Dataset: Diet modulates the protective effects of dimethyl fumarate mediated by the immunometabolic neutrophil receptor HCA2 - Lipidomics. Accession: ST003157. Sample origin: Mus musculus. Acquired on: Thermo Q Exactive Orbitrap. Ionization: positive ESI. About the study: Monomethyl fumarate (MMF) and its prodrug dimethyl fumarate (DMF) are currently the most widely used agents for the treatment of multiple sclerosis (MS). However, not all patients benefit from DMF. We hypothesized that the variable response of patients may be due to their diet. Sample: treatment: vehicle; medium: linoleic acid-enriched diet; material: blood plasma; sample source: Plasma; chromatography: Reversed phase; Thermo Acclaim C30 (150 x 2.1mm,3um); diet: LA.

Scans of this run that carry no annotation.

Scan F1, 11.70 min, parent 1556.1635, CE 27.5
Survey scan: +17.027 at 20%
mz <- c(813.6206, 812.6186, 185.0775, 184.0739, 125.0002)
intensity <- c(2.8, 2.3, 5.2, 100.0, 2.7)

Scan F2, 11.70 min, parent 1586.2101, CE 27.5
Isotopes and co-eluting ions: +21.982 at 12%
mz <- c(185.0774, 184.0740, 125.0002)
intensity <- c(5.3, 100.0, 3.4)

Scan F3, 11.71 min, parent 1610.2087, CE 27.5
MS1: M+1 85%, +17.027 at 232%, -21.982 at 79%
mz <- c(836.6175, 651.5389, 184.0739, 146.9819, 124.9997)
intensity <- c(2.8, 2.3, 100.0, 2.0, 2.5)

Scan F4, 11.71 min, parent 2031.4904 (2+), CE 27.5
mz <- c(2744.5552, 2702.9839, 2597.9253, 1625.2151, 1541.1251, 859.6069, 858.5976, 837.6092, 836.6224, 835.6063, 834.7451, 834.6002, 814.6213, 813.6144, 812.6168, 808.5809, 800.5313, 799.5236, 778.1602, 776.5328, 775.5236, 710.5920, 677.5391, 676.5390, 675.5321, 653.5488, 652.5389, 651.5344, 629.5564, 595.8054, 365.1035)
intensity <- c(9.2, 8.3, 8.6, 7.5, 8.5, 19.2, 35.0, 10.0, 23.3, 52.7, 10.1, 100.0, 9.1, 28.6, 64.3, 10.5, 11.0, 36.7, 7.6, 28.4, 62.2, 8.2, 9.8, 13.1, 42.6, 12.2, 29.2, 78.6, 10.0, 8.4, 6.1)

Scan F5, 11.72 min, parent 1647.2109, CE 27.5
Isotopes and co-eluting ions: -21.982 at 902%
mz <- c(836.6155, 835.6064, 834.6016, 812.6185, 799.5282, 776.5305, 775.5259, 676.5405, 675.5360, 653.5450, 652.5369, 651.5342, 651.4246, 630.5579, 629.5515, 528.3464, 491.2531, 198.0898, 184.0739, 146.9822, 125.0001)
intensity <- c(3.4, 18.0, 26.8, 3.3, 4.1, 16.0, 36.5, 2.6, 5.0, 3.8, 40.3, 69.3, 3.8, 8.1, 15.3, 2.1, 3.0, 9.1, 100.0, 38.5, 2.5)

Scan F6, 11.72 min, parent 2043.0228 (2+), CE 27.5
mz <- c(1873.7678, 1625.2217, 1624.2186, 859.6066, 858.6055, 838.6268, 837.6216, 836.6114, 835.6034, 834.5992, 814.6286, 813.6249, 812.6172, 800.5323, 799.5297, 788.5195, 776.5264, 775.5252, 749.5054, 691.3101, 676.5390, 675.5336, 653.5499, 652.5352, 651.5345, 629.5521, 626.5266, 625.5215, 494.2836, 439.0045, 326.2653, 306.6409, 296.9781)
intensity <- c(6.7, 8.6, 14.4, 14.5, 21.9, 9.5, 22.2, 37.6, 50.0, 100.0, 6.9, 26.0, 78.2, 14.4, 24.2, 6.5, 32.8, 71.1, 6.3, 7.2, 17.5, 34.0, 11.6, 40.1, 80.3, 12.9, 6.6, 6.4, 5.8, 5.2, 5.3, 4.7, 4.4)

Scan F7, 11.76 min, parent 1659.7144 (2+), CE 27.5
mz <- c(2076.4365, 860.6169, 859.6038, 858.5997, 836.6084, 835.6044, 834.6019, 812.6209, 801.5378, 800.5281, 799.5281, 777.5363, 776.5302, 775.5276, 677.5417, 676.5383, 675.5342, 653.5456, 652.5374, 652.4318, 651.5347, 630.5572, 629.5491, 506.3658, 469.2773, 330.1573, 248.9245)
intensity <- c(4.2, 5.5, 17.7, 38.1, 17.8, 48.0, 86.0, 4.5, 4.8, 17.8, 33.4, 6.7, 39.6, 63.7, 5.2, 30.4, 60.4, 15.7, 50.6, 6.1, 100.0, 7.6, 17.7, 4.3, 4.9, 2.7, 2.5)

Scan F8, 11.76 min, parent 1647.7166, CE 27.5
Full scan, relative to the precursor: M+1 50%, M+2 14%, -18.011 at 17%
mz <- c(836.6191, 835.6041, 834.6008, 812.6193, 776.5292, 775.5269, 675.5380, 652.5376, 651.5344, 630.5535, 629.5516, 198.0894, 184.0739, 146.9822, 125.0003)
intensity <- c(3.2, 8.1, 9.8, 2.5, 9.4, 10.2, 2.3, 19.4, 26.5, 3.7, 5.8, 5.1, 100.0, 16.3, 3.1)

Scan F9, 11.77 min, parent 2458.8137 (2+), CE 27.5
mz <- c(4353.5771, 3117.5144, 2811.5913, 2630.7849, 1646.2108, 1595.7356, 1595.2495, 1141.3063, 859.6053, 858.5963, 836.6155, 835.6036, 834.6000, 812.6342, 809.5988, 808.5881, 799.5347, 776.5308, 775.5268, 749.5099, 677.5468, 676.5418, 675.5312, 653.5512, 652.5366, 651.5344, 629.5482, 625.5219, 507.3571, 507.2857, 390.7420)
intensity <- c(4.6, 4.8, 4.1, 4.1, 5.4, 4.9, 4.8, 3.6, 7.9, 16.4, 7.5, 34.8, 100.0, 4.1, 3.3, 12.2, 10.7, 20.9, 66.3, 3.3, 4.1, 9.9, 17.8, 4.7, 28.0, 86.1, 13.5, 7.3, 3.0, 3.3, 2.8)

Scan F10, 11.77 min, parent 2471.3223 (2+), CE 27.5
mz <- c(1647.2273, 1646.2155, 1645.6946, 1473.4752, 1464.0094, 860.6068, 859.6117, 858.6007, 836.6103, 835.6021, 834.6000, 826.6415, 819.3632, 809.5931, 808.5847, 800.5335, 799.5250, 777.5374, 776.5297, 775.5280, 749.5105, 676.5416, 675.5347, 654.5386, 653.5513, 652.5387, 651.5346, 630.5692, 629.5516, 625.5249, 507.2941, 469.2716)
intensity <- c(3.3, 6.1, 3.0, 2.4, 2.7, 4.3, 9.8, 28.2, 8.4, 40.3, 100.0, 3.8, 2.2, 2.5, 6.3, 7.7, 20.1, 3.1, 22.7, 59.1, 3.4, 7.9, 24.7, 2.8, 6.9, 26.1, 62.5, 2.4, 11.2, 3.0, 2.7, 2.5)

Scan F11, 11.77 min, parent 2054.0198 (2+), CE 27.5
mz <- c(4072.9080, 1648.2119, 1647.1992, 1646.2003, 859.6132, 858.6037, 837.6110, 836.6137, 835.6040, 834.7615, 834.6011, 834.4382, 826.6352, 813.6202, 812.6190, 809.5842, 808.5814, 800.5386, 799.5269, 777.5358, 776.5278, 775.5267, 750.5174, 749.5181, 676.5396, 675.5381, 653.5419, 652.5373, 651.5343, 630.5627, 629.5516, 626.5233, 625.5173, 528.3418, 506.3605, 491.2545)
intensity <- c(2.8, 4.4, 5.0, 3.9, 7.9, 11.9, 3.6, 17.1, 61.0, 4.4, 100.0, 2.7, 3.1, 3.8, 13.8, 3.1, 5.2, 5.1, 12.0, 8.2, 37.0, 64.2, 2.6, 3.3, 5.7, 13.6, 10.8, 40.2, 90.2, 5.6, 14.1, 2.2, 3.3, 2.3, 2.4, 3.7)

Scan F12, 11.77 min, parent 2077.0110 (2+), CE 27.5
mz <- c(3574.4700, 2758.6318, 2735.2461, 1738.4508, 1671.2203, 1670.2141, 859.6003, 858.6008, 850.6364, 836.6173, 835.6011, 834.6013, 800.5237, 799.5270, 776.5306, 775.5272, 727.4290, 714.8068, 677.5457, 676.5363, 675.5338, 654.5486, 653.5502, 652.5375, 651.5344, 629.5558, 625.5218, 620.7379, 611.6743)
intensity <- c(4.8, 5.1, 4.6, 4.2, 5.0, 6.5, 19.5, 69.0, 4.2, 8.1, 31.9, 100.0, 16.4, 49.2, 23.3, 62.5, 3.4, 3.4, 5.4, 27.3, 77.5, 5.0, 12.9, 24.5, 91.4, 15.3, 4.1, 3.0, 3.5)
